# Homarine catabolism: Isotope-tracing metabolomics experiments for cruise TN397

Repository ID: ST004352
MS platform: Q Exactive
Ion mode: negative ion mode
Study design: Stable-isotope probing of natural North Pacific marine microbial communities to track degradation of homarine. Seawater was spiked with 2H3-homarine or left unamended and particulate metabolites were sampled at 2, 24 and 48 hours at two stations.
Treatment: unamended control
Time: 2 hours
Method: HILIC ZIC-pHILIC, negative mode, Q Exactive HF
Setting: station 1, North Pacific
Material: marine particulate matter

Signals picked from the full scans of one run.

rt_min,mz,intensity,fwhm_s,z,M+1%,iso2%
5.01,61.027,1.1e5,50,-,-,-
5.01,94.040,1.1e5,8,-,-,-
5.01,146.046,1.1e5,11,-,-,-
5.01,127.050,9.9e4,12,-,-,-
5.01,137.046,9.5e4,20,-,-,-
5.01,147.030,9.1e4,8,-,-,-
5.01,139.050,7.7e4,36,-,-,-
5.01,239.106,7.6e4,100,-,-,-
5.01,188.057,7.5e4,19,-,-,-
5.01,196.063,7.4e4,14,-,-,-
5.01,176.057,7.3e4,11,-,-,-
5.01,61.010,6.4e4,17,-,-,-
5.01,215.105,6.3e4,8,-,-,-
5.01,148.070,5.2e4,11,-,-,-
5.01,237.089,4.8e4,7,-,-,-
5.01,124.055,4.8e4,17,-,-,-
5.01,139.062,4.6e4,9,-,-,-
5.02,137.071,6.9e4,26,-,-,-
5.04,248.767,8.1e4,6,-,-,-
5.04,77.968,6.5e4,19,-,-,-
5.04,211.912,5.7e4,5,-,-,-
5.04,249.177,5.4e4,5,-,-,-
5.04,78.966,5.2e4,22,-,-,-
5.08,207.066,8.3e4,30,-,-,-
5.11,78.918,4.6e4,8,-,-,-
5.13,99.055,6.2e4,18,-,-,-
5.15,150.030,4.5e4,5,-,-,-
5.16,83.043,6.7e4,30,-,-,-
5.16,129.055,4.8e4,28,-,-,-
5.16,179.057,4.5e4,7,-,-,-
5.16,178.061,4.2e4,5,-,-,-
5.18,100.003,6.9e4,11,-,-,-
5.18,131.043,6.6e4,8,-,-,-
5.18,94.004,6.4e4,17,-,-,-
5.18,222.970,5.4e4,9,-,-,-
5.18,126.030,4.6e4,7,-,-,-
5.18,103.029,4.3e4,4,-,-,-
5.18,215.010,4.3e4,12,-,-,-
5.19,122.035,4.5e5,5,-,-,-
5.19,213.089,1.2e5,17,-,-,-
5.19,61.037,9.2e4,12,-,-,-
5.19,147.031,7.0e4,6,-,-,-
5.19,121.059,6.8e4,23,-,-,-
5.19,243.100,4.5e4,14,-,-,-
5.21,61.001,4.3e5,9,-,-,-
5.21,110.043,1.4e5,23,-,-,-
5.21,68.024,1.1e5,14,-,-,-
5.21,169.051,6.4e4,5,-,-,-
5.21,112.014,6.1e4,41,-,-,-
5.21,143.035,5.8e4,5,-,-,-
5.21,108.044,4.3e4,13,-,-,-
5.22,214.080,9.3e4,28,-,-,-
5.22,93.020,7.5e4,14,-,-,-
5.22,227.202,5.0e4,16,-,-,-
5.22,183.951,4.4e4,7,-,-,-
5.24,135.050,5.3e4,16,-,-,-
5.25,95.979,5.5e5,105,-,-,-
5.27,136.948,5.7e4,14,-,-,-
5.30,239.140,7.2e4,67,-,-,-
5.31,93.000,5.4e5,15,-,-,-
5.31,96.019,4.3e4,5,-,-,-
5.31,124.013,4.2e4,6,-,-,-
5.33,216.089,1.1e5,20,-,-,-
5.33,214.081,1.0e5,12,-,-,-
5.33,143.035,7.3e4,34,-,-,-
5.33,74.990,7.1e4,13,-,-,-
5.33,187.073,6.8e4,6,-,-,-
5.33,176.082,5.9e4,8,-,-,-
5.33,169.051,5.8e4,6,-,-,-
5.34,98.024,1.8e5,91,-,-,-
5.34,140.985,1.6e5,34,-,-,-
5.34,90.027,1.3e5,24,-,-,-
5.34,61.027,1.1e5,23,-,-,-
5.34,147.030,8.2e4,5,-,-,-
5.34,179.057,7.0e4,5,-,-,-
5.34,61.005,6.8e4,6,-,-,-
5.34,155.036,6.5e4,8,-,-,-
5.34,325.185,5.8e4,10,-,-,-
5.34,96.044,5.7e4,9,-,-,-
5.34,154.061,5.6e4,7,-,-,-
5.34,150.030,4.7e4,7,-,-,-
5.34,101.035,4.5e4,8,-,-,-
5.36,293.177,6.9e4,18,-,-,-
5.37,151.039,4.9e4,8,-,-,-
5.40,76.987,5.0e5,4,-,-,-
5.40,86.024,4.4e5,287,-,-,-
5.40,69.008,3.1e5,12,-,-,-
5.40,135.030,1.4e5,4,-,-,-
5.40,79.029,1.3e5,10,-,-,-
5.40,138.030,9.3e4,3,-,-,-
5.40,146.046,8.4e4,26,-,-,-
5.40,121.059,6.3e4,16,-,-,-
5.40,105.982,5.7e4,5,-,-,-
5.40,311.169,5.5e4,6,-,-,-
5.40,124.082,4.2e4,12,-,-,-
5.42,96.976,4.1e5,71,-,-,-
5.42,248.766,9.7e4,8,-,-,-
5.42,211.912,7.3e4,7,-,-,-
5.42,199.170,6.5e4,20,-,-,-
5.42,94.931,5.1e4,5,-,-,-
